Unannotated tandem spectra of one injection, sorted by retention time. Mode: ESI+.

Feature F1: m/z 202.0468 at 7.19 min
mz	Intensity
142.9710	90
153.9651	124
202.0439	999

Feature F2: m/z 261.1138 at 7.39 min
mz	Intensity
170.8395	999

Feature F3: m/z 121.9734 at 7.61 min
mz	Intensity
121.9747	999

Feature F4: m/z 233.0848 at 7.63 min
mz	Intensity
177.9923	13
191.0697	17
233.0868	999

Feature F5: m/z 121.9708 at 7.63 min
mz	Intensity
121.0194	118
121.9677	999

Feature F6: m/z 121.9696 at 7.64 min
mz	Intensity
103.9553	148
113.9624	98
121.9684	999

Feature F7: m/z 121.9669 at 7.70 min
mz	Intensity
104.2488	23
121.9672	999

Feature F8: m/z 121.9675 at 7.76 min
mz	Intensity
103.9586	90
121.9684	999

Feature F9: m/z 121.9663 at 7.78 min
mz	Intensity
121.0380	164
121.9652	999
122.0957	108

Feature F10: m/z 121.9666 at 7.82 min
mz	Intensity
103.9580	155
121.9672	999

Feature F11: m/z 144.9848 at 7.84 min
mz	Intensity
103.9595	66
104.9598	25
121.9218	15
121.9464	119
121.9683	814
122.0398	15
123.9541	16
123.9703	15
131.9573	64
144.9849	999

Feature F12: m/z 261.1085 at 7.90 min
mz	Intensity
153.3918	24
169.0781	46
242.6238	25
261.1100	999

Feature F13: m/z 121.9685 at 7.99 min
mz	Intensity
103.9564	999

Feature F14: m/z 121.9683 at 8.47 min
mz	Intensity
103.9549	48
121.9644	999

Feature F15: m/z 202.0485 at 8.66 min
mz	Intensity
154.0564	64
159.0397	50
202.0451	999

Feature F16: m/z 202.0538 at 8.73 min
mz	Intensity
87.0350	62
169.1393	52
202.0516	999

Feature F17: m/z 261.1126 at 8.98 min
mz	Intensity
143.1055	999
203.0517	822
221.0795	677

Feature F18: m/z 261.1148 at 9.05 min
mz	Intensity
88.0037	13
92.9837	36
122.9615	20
235.0859	36
243.0804	40
245.1679	24
261.1187	999

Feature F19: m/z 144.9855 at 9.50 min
mz	Intensity
103.9562	104
121.9230	18
121.9693	908
122.9747	31
123.9663	37
131.9227	17
131.9657	83
132.9660	23
144.9861	999

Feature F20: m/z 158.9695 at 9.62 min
mz	Intensity
90.8965	202
90.9779	999
154.9778	54
158.9708	238

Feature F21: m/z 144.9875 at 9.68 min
mz	Intensity
103.9246	16
103.9589	137
105.9446	14
121.9133	10
121.9703	897
122.9343	12
122.9760	10
123.9674	49
131.9667	43
144.9861	999

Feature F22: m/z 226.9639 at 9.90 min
mz	Intensity
80.9508	137
90.9818	551
92.0493	199
147.9868	75
158.9444	303
158.9714	999
161.0226	187
186.9288	170
192.1360	170
209.1672	153

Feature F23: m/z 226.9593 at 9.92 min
mz	Intensity
90.9424	172
90.9824	564
158.9758	999
182.9016	68
182.9769	81
211.1144	75

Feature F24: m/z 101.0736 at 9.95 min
mz	Intensity
81.5175	28
101.0705	999

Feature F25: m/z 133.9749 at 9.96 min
mz	Intensity
84.9625	210
105.9555	236
118.9321	120
118.9714	149
122.9709	135
123.9644	999
128.9596	122
133.9785	553

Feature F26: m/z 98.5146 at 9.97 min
mz	Intensity
86.9948	517
92.9492	999

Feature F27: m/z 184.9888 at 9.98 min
mz	Intensity
114.9581	329
115.9666	151
116.9453	65
116.9623	95
116.9704	74
132.9680	205
133.9675	103
139.9900	91
140.9990	138
143.9333	106
143.9615	149
160.9731	246
161.9743	999
162.9773	84
163.9680	95
167.0725	54
171.9423	63
177.0019	57
179.9820	783
180.0245	53
181.9798	145
184.9902	389

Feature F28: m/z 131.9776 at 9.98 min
mz	Intensity
100.9593	141
111.9637	132
116.9761	113
117.9310	141
121.9393	116
121.9681	999
121.9976	132
122.9636	47
131.9757	257

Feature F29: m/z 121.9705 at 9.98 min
mz	Intensity
90.9530	113
97.9362	56
99.9489	87
111.9710	127
113.9675	999
121.9668	378

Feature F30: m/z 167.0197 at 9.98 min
mz	Intensity
84.9319	17
84.9586	242
102.9726	68
116.0045	27
120.9701	33
120.9810	42
125.9551	46
125.9902	379
126.9769	36
131.0096	30
139.0832	26
140.9956	25
142.9701	35
143.9399	39
143.9994	599
144.9834	36
145.0037	62
149.9591	39
155.9425	47
161.9742	89
162.0095	999
163.0209	52

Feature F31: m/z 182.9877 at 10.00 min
mz	Intensity
96.9710	34
97.9375	26
97.9674	84
113.9652	60
114.9727	25
115.9547	37
131.9603	30
131.9775	63
140.9455	38
141.9639	186
143.9632	62
148.9792	31
158.9798	90
159.9722	999
160.9897	35
161.9698	75
175.9479	28
177.9507	52
177.9851	284
179.9499	53
179.9829	80
182.9888	100

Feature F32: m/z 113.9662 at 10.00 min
mz	Intensity
90.9545	122
108.9617	143
111.0494	114
113.9677	999

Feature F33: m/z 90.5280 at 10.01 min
mz	Intensity
87.0048	999

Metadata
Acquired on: maXis
Run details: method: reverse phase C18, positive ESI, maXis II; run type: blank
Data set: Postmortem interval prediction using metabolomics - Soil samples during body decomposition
